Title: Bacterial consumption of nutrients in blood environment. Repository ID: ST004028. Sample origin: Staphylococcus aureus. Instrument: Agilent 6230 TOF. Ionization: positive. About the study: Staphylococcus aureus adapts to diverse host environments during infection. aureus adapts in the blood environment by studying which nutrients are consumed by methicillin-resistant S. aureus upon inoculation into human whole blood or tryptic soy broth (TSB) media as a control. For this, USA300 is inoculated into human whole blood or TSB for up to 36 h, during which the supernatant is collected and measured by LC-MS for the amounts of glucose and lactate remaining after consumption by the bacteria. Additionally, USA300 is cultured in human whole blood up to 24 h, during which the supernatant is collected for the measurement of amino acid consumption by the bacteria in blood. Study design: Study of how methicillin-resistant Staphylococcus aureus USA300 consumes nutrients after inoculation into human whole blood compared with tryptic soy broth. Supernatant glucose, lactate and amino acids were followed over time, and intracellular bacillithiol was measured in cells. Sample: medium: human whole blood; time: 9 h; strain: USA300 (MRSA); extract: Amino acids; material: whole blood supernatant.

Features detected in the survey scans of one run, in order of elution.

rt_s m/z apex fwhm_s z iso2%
1306 240.123 8.3e3 6 - -
1307 280.155 1.1e4 9 - -
1308 285.114 1.4e4 27 - -
1308 272.101 1.0e4 47 - -
1309 234.113 1.4e4 89 - -
1309 266.112 7.7e3 32 - -
1310 262.093 1.2e4 5 - -
1310 273.165 7.2e3 112 - -
1310 264.105 6.6e3 9 - -
1311 297.154 1.3e4 16 - -
1312 224.108 7.5e3 16 - -
1312 154.073 6.7e3 33 - -
1313 142.068 9.5e3 7 - -
1314 296.158 1.0e4 163 - -
1314 113.048 8.8e3 91 - -
1316 104.105 1.3e4 53 - -
1316 281.134 1.2e4 14 - -
1316 224.105 7.5e3 6 - -
1317 307.129 1.3e4 19 - -
1318 323.159 9.2e3 15 - -
1318 381.212 8.0e3 367 - -
1318 263.180 6.7e3 10 - -
1319 127.047 3.3e4 21 - -
1319 216.090 8.0e3 7 - -
1320 199.083 9.5e3 9 - -
1320 273.078 8.4e3 6 - -
1320 276.088 8.2e3 16 - -
1320 224.110 7.4e3 6 - -
1321 285.113 1.2e4 7 - -
1321 209.184 7.1e3 30 - -
1322 236.112 9.9e3 8 - -
1322 290.123 6.8e3 8 - -
1323 213.101 1.8e4 6 - -
1323 327.145 1.2e4 36 - -
1323 199.127 9.9e3 178 - -
1323 369.064 6.6e3 57 - -
1324 325.160 8.7e3 49 - -
1325 115.080 1.5e4 84 - -
1325 200.049 1.1e4 8 - -
1326 272.966 7.9e3 83 - -
1326 104.059 7.3e3 26 - -
1327 232.102 1.4e4 22 - -
1327 287.092 1.3e4 93 - -
1327 262.096 1.3e4 15 - -
1327 264.101 6.7e3 14 - -
1328 279.126 1.4e4 19 - -
1328 159.007 1.3e4 5 - -
1328 175.029 7.0e3 9 - -
1329 172.088 1.1e4 24 - -
1329 240.124 9.5e3 25 - -
1329 216.087 7.9e3 22 - -
1329 272.968 7.1e3 20 - -
1330 281.139 1.2e4 17 - -
1330 146.574 7.0e3 10 - -
1330 218.146 6.6e3 33 - -
1331 179.539 8.7e3 9 - -
1332 315.030 8.4e3 9 - -
1332 266.110 8.0e3 34 - -
1333 233.080 1.5e4 23 - -
1333 246.124 1.4e4 115 - -
1333 104.096 1.2e4 10 - -
1334 345.015 6.8e3 56 - -
1335 279.132 1.5e4 11 - -
1335 219.137 7.4e3 25 - -
1336 280.156 9.4e3 6 - -
1338 213.104 1.6e4 20 - -
1338 281.136 1.2e4 8 - -
1338 297.154 1.1e4 6 - -
1338 150.123 1.0e4 62 - -
1338 209.185 7.6e3 9 - -
1339 264.107 6.7e3 15 - -
1341 295.207 2.0e4 22 - -
1342 273.085 9.7e3 7 - -
1343 84.995 1.4e4 46 - -
1343 281.141 1.2e4 12 - -
1343 158.012 7.1e3 10 - -
1344 232.103 1.5e4 22 - -
1344 297.160 1.2e4 8 - -
1344 293.040 6.6e3 6 - -
1345 235.117 1.4e4 23 - -
1345 199.084 9.2e3 8 - -
1347 280.161 1.0e4 45 - -
1348 171.089 1.7e4 36 - -
1348 279.130 1.4e4 20 - -
1349 262.094 1.3e4 16 - -
1349 328.968 6.6e3 15 - -
1350 200.032 1.3e4 9 - -
1350 112.550 1.1e4 9 - -
1350 323.163 9.3e3 29 - -
1351 322.189 1.7e4 11 - -
1351 256.114 6.8e3 10 - -
1351 292.144 6.8e3 34 - -
1352 127.068 3.1e4 8 - -
1352 345.016 6.6e3 51 - -
1353 228.098 2.6e4 71 - -
1353 112.554 1.4e4 12 - -
1353 216.082 7.6e3 8 - -
1353 520.342 6.9e3 45 - -
1354 233.081 1.4e4 4 - -
1354 273.087 9.4e3 9 - -
1354 276.154 7.5e3 20 - -
1355 235.114 1.5e4 12 - -
1355 212.103 8.4e3 6 - -
1357 241.100 3.4e4 39 - -
1357 254.118 9.1e3 49 - -
1358 182.106 2.7e4 133 - -
1358 263.095 1.7e4 6 - -
1358 189.063 7.7e3 49 - -
1358 321.138 6.7e3 22 - -
1359 104.105 1.4e4 23 - -
1359 192.085 9.7e3 10 - -
1359 329.158 7.7e3 66 - -
1359 153.077 7.6e3 8 - -
1359 176.137 6.6e3 9 - -
1360 281.137 1.3e4 27 - -
1360 176.043 8.1e3 42 - -
1360 362.979 6.9e3 25 - -
1361 159.006 1.4e4 29 - -
1361 305.118 1.3e4 126 - -
1361 248.085 1.3e4 10 - -
1361 142.069 1.1e4 16 - -
1361 199.127 9.8e3 36 - -
1362 127.031 3.5e4 7 - -
1362 199.086 1.0e4 31 - -
1362 276.091 8.5e3 14 - -
1363 327.145 1.2e4 26 - -
1363 224.112 7.4e3 8 - -
1363 399.240 6.8e3 12 - -
1364 315.030 9.2e3 36 - -
1364 154.072 6.8e3 29 - -
1365 249.107 2.3e4 278 - -
1365 240.122 9.0e3 9 - -
1365 316.976 7.8e3 71 - -
1366 189.066 6.9e3 18 - -
1367 76.038 1.8e4 12 - -
1367 270.113 1.4e4 93 - -
1367 145.006 6.6e3 60 - -
1368 200.006 1.5e4 17 - -
1368 192.078 1.1e4 12 - -
1368 313.162 1.0e4 25 - -
1369 179.541 1.0e4 185 - -
1369 219.057 8.7e3 13 - -
1369 352.952 8.7e3 33 - -
1369 290.126 7.2e3 20 - -
1369 248.151 7.1e3 23 - -
1370 127.047 3.2e4 10 - -
1370 278.213 1.8e4 15 - -
1370 329.160 7.8e3 8 - -
1370 146.575 7.1e3 47 - -
1371 223.104 1.9e4 38 - -
1371 263.094 1.9e4 20 - -
1371 272.101 1.1e4 58 - -
1371 325.163 1.1e4 13 - -
1371 199.085 1.1e4 22 - -
1371 192.081 1.0e4 13 - -
1372 287.093 1.2e4 29 - -
1373 322.186 1.8e4 46 - -
1373 232.107 1.5e4 14 - -
1373 240.126 9.8e3 54 - -
1373 142.073 9.2e3 12 - -
1374 236.121 1.2e4 12 - -
1374 323.157 9.9e3 45 - -
1375 203.062 1.9e4 99 - -
1375 219.127 7.1e3 7 - -
1375 189.063 7.0e3 6 - -
1376 68.020 6.8e3 54 - -
1377 277.135 1.1e4 18 - -
1377 302.972 8.4e3 47 - -
1377 325.159 8.0e3 6 - -
1378 279.128 1.4e4 9 - -
1378 248.084 1.1e4 9 - -
1378 321.025 7.2e3 34 - -
1378 250.177 6.8e3 25 - -
1379 205.060 1.4e4 6 - -
1379 189.066 6.8e3 13 - -
1380 262.095 1.3e4 23 - -
1380 175.032 6.7e3 7 - -
1381 159.005 1.3e4 25 - -
1381 280.164 1.1e4 6 - -
1382 305.120 1.3e4 11 - -
1382 216.091 7.6e3 5 - -
1383 232.103 1.4e4 8 - -
1383 170.075 1.3e4 10 - -
1383 224.015 1.1e4 4 - -
1383 154.074 7.1e3 55 - -
1384 295.206 2.1e4 35 - -
1384 263.091 1.9e4 32 - -
1385 272.105 1.0e4 13 - -
1385 323.161 9.3e3 12 - -
1385 209.184 7.6e3 15 - -
1385 276.213 7.1e3 27 - -
1386 281.136 1.2e4 13 - -
1387 188.059 1.8e4 472 - -
1387 104.097 1.3e4 12 - -
1387 297.157 1.2e4 34 - -
1387 236.124 1.1e4 9 - -
1388 305.115 1.1e4 11 - -
1388 291.104 1.1e4 9 - -
1389 127.032 3.5e4 13 - -
1389 127.068 3.3e4 13 - -
1389 192.543 1.1e4 11 - -
1389 280.157 1.0e4 10 - -
1392 281.140 1.2e4 7 - -
1392 192.084 1.1e4 15 - -
1393 205.058 1.5e4 40 - -
1394 316.977 7.2e3 18 - -
1394 362.981 6.9e3 38 - -
1395 322.183 1.7e4 29 - -
1395 84.995 1.5e4 24 - -
1395 200.029 1.3e4 12 - -
1395 322.241 8.7e3 6 - -
1395 520.343 7.0e3 43 - -
1396 325.160 9.1e3 7 - -
1396 252.987 7.2e3 27 - -
1397 115.081 1.5e4 6 - -
1397 351.181 7.5e3 31 - -
1398 228.101 2.4e4 7 - -
1398 263.178 6.8e3 23 - -
1399 323.157 1.0e4 10 - -
1399 212.105 9.4e3 38 - -
1401 273.165 7.2e3 60 - -
1402 167.075 2.0e4 197 - -
1402 327.146 1.1e4 28 - -
1402 277.130 1.1e4 7 - -
1402 189.060 8.0e3 19 - -
1403 127.032 3.6e4 10 - -
1403 276.089 8.6e3 46 - -
1403 104.059 7.4e3 17 - -
1403 276.155 7.2e3 32 - -
1403 248.154 7.1e3 30 - -
1404 278.213 1.7e4 12 - -
1404 204.125 1.0e4 431 - -
1404 352.954 8.1e3 17 - -
1405 291.107 1.1e4 40 - -
1406 235.123 1.7e4 6 - -
1406 232.102 1.4e4 20 - -
1406 278.144 1.2e4 9 - -
1407 159.006 1.3e4 21 - -
1407 248.084 1.3e4 21 - -
1407 254.115 8.7e3 24 - -
1408 279.132 1.4e4 27 - -
1409 172.088 1.0e4 61 - -
1409 351.182 6.8e3 8 - -
1410 295.207 1.9e4 9 - -
1410 167.076 1.8e4 24 - -
1410 200.034 1.2e4 8 - -
1410 287.090 1.1e4 7 - -
1411 189.065 6.9e3 10 - -
1411 256.122 6.6e3 12 - -
1412 293.136 2.8e4 206 - -
1412 281.136 1.3e4 26 - -
1413 279.127 1.4e4 8 - -
1413 115.080 1.4e4 17 - -
1414 295.203 2.0e4 10 - -
1414 278.205 1.9e4 10 - -
1414 176.043 9.7e3 40 - -
1414 224.107 6.8e3 5 - -
1415 127.045 3.5e4 13 - -
1415 205.061 1.6e4 27 - -
1415 272.101 9.6e3 12 - -
1416 157.024 1.5e4 7 - -
1416 218.146 6.8e3 11 - -
1417 305.119 1.4e4 37 - -
1417 273.089 9.9e3 10 - -
1417 323.159 8.9e3 10 - -
1418 213.101 1.7e4 19 - -
1418 112.555 1.2e4 6 - -
1418 321.140 6.6e3 24 - -
1418 264.114 6.6e3 10 - -
1419 235.123 1.7e4 9 - -
1419 84.995 1.3e4 7 - -
1421 327.147 1.2e4 25 - -
1421 268.126 9.7e3 127 - -
1421 266.112 7.9e3 50 - -
1422 76.034 1.7e4 8 - -
1423 315.027 9.1e3 26 - -
1423 176.045 7.0e3 5 - -
1424 309.143 1.6e4 175 - -
1424 254.115 9.5e3 9 - -
1424 316.978 7.1e3 9 - -
1425 279.131 1.4e4 11 - -
1425 189.065 6.7e3 6 - -
1426 170.077 1.3e4 16 - -
1426 199.087 1.0e4 32 - -
1426 216.088 8.1e3 9 - -
1427 315.024 8.8e3 8 - -
1428 273.084 9.5e3 8 - -
1428 219.130 7.7e3 11 - -
1428 276.092 7.7e3 8 - -
1429 142.070 1.1e4 50 - -
1430 233.082 1.5e4 18 - -
1430 280.159 1.1e4 37 - -
1430 266.115 7.2e3 6 - -
1430 256.121 6.7e3 13 - -
1431 235.125 1.9e4 9 - -
1431 189.061 8.0e3 27 - -
1432 297.154 1.2e4 42 - -
